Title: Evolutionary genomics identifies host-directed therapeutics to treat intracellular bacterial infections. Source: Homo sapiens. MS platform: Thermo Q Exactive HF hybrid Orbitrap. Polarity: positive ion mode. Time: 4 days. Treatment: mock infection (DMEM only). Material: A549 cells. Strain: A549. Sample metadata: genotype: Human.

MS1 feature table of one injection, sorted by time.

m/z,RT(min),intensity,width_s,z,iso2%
159.1128,5.69,2.4e5,7,-,-
60.0576,5.70,2.7e5,2,-,-
214.1479,5.70,2.5e5,9,-,-
88.0757,5.70,1.7e6,6,1,-
80.0495,5.70,6.4e5,31,-,-
130.0975,5.70,5.8e5,6,-,-
452.2769,5.70,2.5e5,5,-,-
734.4964,5.71,6.0e5,5,1,-
374.2283,5.71,3.0e5,5,-,-
135.1288,5.72,3.4e5,6,-,-
260.1604,5.72,2.5e6,7,-,-
100.0757,5.72,2.4e6,5,-,-
84.0808,5.72,2.1e6,9,-,-
482.3242,5.72,1.5e6,3,1,-
137.1414,5.72,4.3e5,6,-,-
185.1648,5.73,7.8e5,5,1,-
74.0964,5.74,2.7e6,3,-,-
127.1230,5.74,2.6e6,4,1,-
61.0398,5.74,1.0e6,7,-,-
812.5432,5.74,8.2e5,3,1,-
430.2657,5.74,6.4e5,3,1,-
403.2549,5.74,6.0e5,3,1,-
480.3084,5.74,4.2e5,3,1,-
487.3524,5.74,2.5e5,3,-,-
196.1801,5.74,2.3e5,10,-,-
814.5581,5.76,5.6e5,4,1,-
259.1475,5.77,2.9e5,6,-,-
444.2816,5.77,2.8e5,3,-,-
134.1175,5.78,1.0e6,6,1,-
74.0600,5.78,2.9e5,23,-,-
290.1709,5.79,2.4e6,7,1,-
788.5433,5.79,2.1e6,3,1,-
454.2928,5.79,6.9e5,3,1,-
786.5279,5.79,4.2e5,3,1,-
512.3347,5.79,3.7e5,4,1,-
816.5729,5.79,3.5e5,3,1,24
74.0964,5.79,2.2e6,8,-,-
313.1546,5.79,2.0e6,4,1,-
173.1283,5.79,3.1e5,6,-,-
389.2393,5.80,9.0e5,3,1,-
732.5535,5.80,5.5e5,12,1,-
116.1070,5.80,3.1e5,8,-,-
761.5875,5.80,2.8e5,9,-,-
452.2771,5.80,2.4e5,3,-,-
760.5122,5.81,9.2e5,4,1,-
345.2131,5.81,6.6e5,8,-,-
440.3133,5.81,5.7e5,3,1,-
627.5344,5.82,3.1e5,3,1,-
498.3554,5.82,2.8e5,4,1,-
298.1144,5.83,2.0e6,6,1,-
344.2542,5.83,9.5e5,5,1,-
83.0603,5.83,9.2e5,3,-,-
152.0566,5.83,9.0e5,6,-,-
760.5843,5.83,5.9e5,8,-,-
262.1106,5.83,5.1e5,5,1,-
629.5500,5.83,4.3e5,4,-,-
217.1182,5.83,2.9e5,5,-,-
228.1707,5.83,2.7e5,6,-,-
758.5687,5.83,2.4e5,7,-,-
734.4963,5.84,1.3e6,3,1,13
274.1759,5.84,2.6e6,7,1,-
878.5747,5.84,1.1e6,4,1,-
876.5593,5.84,3.9e5,3,1,-
346.1970,5.85,4.1e5,3,1,-
880.5900,5.86,8.7e5,5,1,-
240.1017,5.86,5.5e5,8,-,-
317.1817,5.86,4.8e5,5,-,-
352.1654,5.86,4.1e5,4,-,-
196.1589,5.86,2.4e5,25,-,-
506.2610,5.86,4.8e5,5,1,-
332.1814,5.86,3.4e5,4,1,-
214.0848,5.87,1.1e6,4,-,-
120.1019,5.89,2.7e6,8,1,-
191.1026,5.89,1.8e6,5,1,-
83.0604,5.89,9.6e5,5,-,-
112.0505,5.89,7.0e5,16,-,-
102.0914,5.89,5.4e5,16,-,-
337.1423,5.89,4.0e5,10,1,-
228.1958,5.89,2.9e5,38,1,-
114.0913,5.89,9.8e5,3,-,-
852.5593,5.89,8.0e5,3,1,-
304.1866,5.89,5.7e5,5,1,-
275.1422,5.89,5.1e5,7,1,-
324.1552,5.89,3.1e5,5,-,-
314.1807,5.89,3.0e5,8,-,-
206.1174,5.89,2.4e5,7,-,-
854.5733,5.90,4.8e5,3,1,13
102.0550,5.91,6.8e5,7,-,-
196.1801,5.91,2.3e5,13,-,-
130.0499,5.91,4.0e5,6,-,-
292.1324,5.93,2.8e5,5,-,-
342.2386,5.93,3.8e5,6,1,-
74.0964,5.94,2.3e6,4,-,-
100.0757,5.95,2.3e6,3,-,-
275.1600,5.95,1.7e6,5,1,-
60.0639,5.95,9.7e5,17,-,-
89.0708,5.95,3.6e5,2,-,-
60.0446,5.96,5.9e5,12,-,-
95.0491,5.96,4.8e5,76,-,-
77.0390,5.96,3.7e5,13,-,-
235.1187,5.96,2.4e5,6,-,-
61.0398,5.96,1.1e6,16,-,-
246.1448,5.97,9.5e5,7,1,-
433.2114,5.97,5.5e5,3,-,-
598.2960,5.97,2.9e5,3,2,-
114.0913,5.98,1.0e6,43,-,-
272.1603,5.98,9.7e5,6,1,-
214.1016,5.99,6.4e5,13,-,-
88.0869,6.00,1.5e6,7,1,-
162.0953,6.00,1.1e6,6,1,-
83.0604,6.00,9.0e5,10,-,-
116.0706,6.00,8.9e5,15,-,-
89.0709,6.01,2.9e6,3,1,-
100.0757,6.01,2.3e6,21,-,-
88.0757,6.01,8.9e5,26,-,-
276.1553,6.01,3.4e5,6,-,-
331.1975,6.01,3.4e5,9,-,-
318.1810,6.02,8.8e5,3,1,-
489.3646,6.03,4.0e5,3,1,-
123.0552,6.04,2.4e6,109,-,-
74.0964,6.04,2.2e6,3,-,-
84.0444,6.04,6.5e5,7,-,-
303.2388,6.04,3.7e5,5,-,-
267.1677,6.04,3.6e5,5,1,-
145.0688,6.04,3.5e5,6,-,-
61.2954,6.04,3.5e5,5,-,-
64.0159,6.04,3.0e5,25,-,-
122.0811,6.04,2.9e5,21,-,-
205.1182,6.05,1.7e6,5,-,-
444.2450,6.05,5.7e5,4,1,-
289.2233,6.05,2.6e5,5,-,-
61.2965,6.05,2.4e5,5,-,-
246.1832,6.05,2.5e5,4,-,-
136.0618,6.06,7.8e5,16,-,-
74.0964,6.07,2.2e6,2,-,-
314.0915,6.07,8.1e5,9,1,-
275.1598,6.07,7.1e5,3,-,-
150.1125,6.07,2.4e5,18,-,-
60.0643,6.08,8.8e5,2,-,-
260.1603,6.08,8.7e5,6,1,-
61.0398,6.09,9.7e5,19,-,-
235.1286,6.09,4.5e5,5,-,-
172.9563,6.09,5.1e5,19,-,-
137.0457,6.10,8.4e5,2,-,-
274.1759,6.10,7.1e5,5,1,-
214.0737,6.12,2.4e5,7,-,-
265.1545,6.13,1.3e6,6,1,-
102.1277,6.13,1.3e6,23,-,-
246.1446,6.14,8.2e5,6,-,-
147.0764,6.14,5.5e5,6,-,-
377.1454,6.14,2.5e5,12,-,-
112.1120,6.15,1.3e6,22,-,-
221.1697,6.16,1.6e6,2,-,-
358.1719,6.16,9.9e5,3,-,-
60.0639,6.16,9.0e5,15,-,-
83.0604,6.16,7.5e5,24,-,-
123.1169,6.16,3.2e5,2,-,-
137.0604,6.16,1.4e6,4,-,-
313.1253,6.16,1.2e6,4,-,-
246.1268,6.16,1.0e6,4,-,-
137.0848,6.16,6.2e5,7,-,-
199.1806,6.16,3.3e5,12,-,-
137.0081,6.16,2.7e5,2,-,-
137.0942,6.17,5.2e5,5,-,-
137.0520,6.17,4.4e5,2,-,-
307.0436,6.18,2.2e6,17,1,-
138.0491,6.18,1.7e6,4,-,-
443.2496,6.18,9.4e5,2,-,-
547.2505,6.18,7.3e5,4,-,-
106.0289,6.18,3.8e5,6,-,-
254.2226,6.18,3.2e5,24,-,-
318.1808,6.18,1.5e6,3,1,-
214.0328,6.18,2.8e5,6,-,-
77.0390,6.19,4.5e5,12,-,-
214.1469,6.19,3.0e5,9,-,-
141.0866,6.20,4.4e5,5,-,-
226.2163,6.20,2.5e5,46,-,-
141.0931,6.21,2.8e6,6,-,-
94.0651,6.21,2.3e6,6,1,-
93.0574,6.21,1.3e6,6,-,-
92.0497,6.21,4.5e5,7,-,-
78.0341,6.21,2.3e5,7,-,-
243.1828,6.22,2.1e6,2,2,-
317.1817,6.22,3.7e5,12,-,-
137.5229,6.22,7.0e5,7,-,-
136.6209,6.22,6.9e5,7,3,-
369.0124,6.22,4.6e5,2,-,-
107.0702,6.22,2.3e5,35,-,-
149.0233,6.23,5.2e5,70,-,-
116.0818,6.23,4.7e5,4,-,-
199.1566,6.24,1.5e6,2,-,-
258.1447,6.24,4.5e5,5,-,-
120.1018,6.24,4.2e5,7,-,-
410.0391,6.24,3.3e5,7,-,-
130.1590,6.25,5.7e5,26,-,-
195.1228,6.25,2.5e5,27,-,-
419.3152,6.25,2.4e5,18,-,-
179.1178,6.25,4.7e5,5,-,-
102.0915,6.25,2.7e5,7,-,-
396.2603,6.25,2.5e5,2,-,-
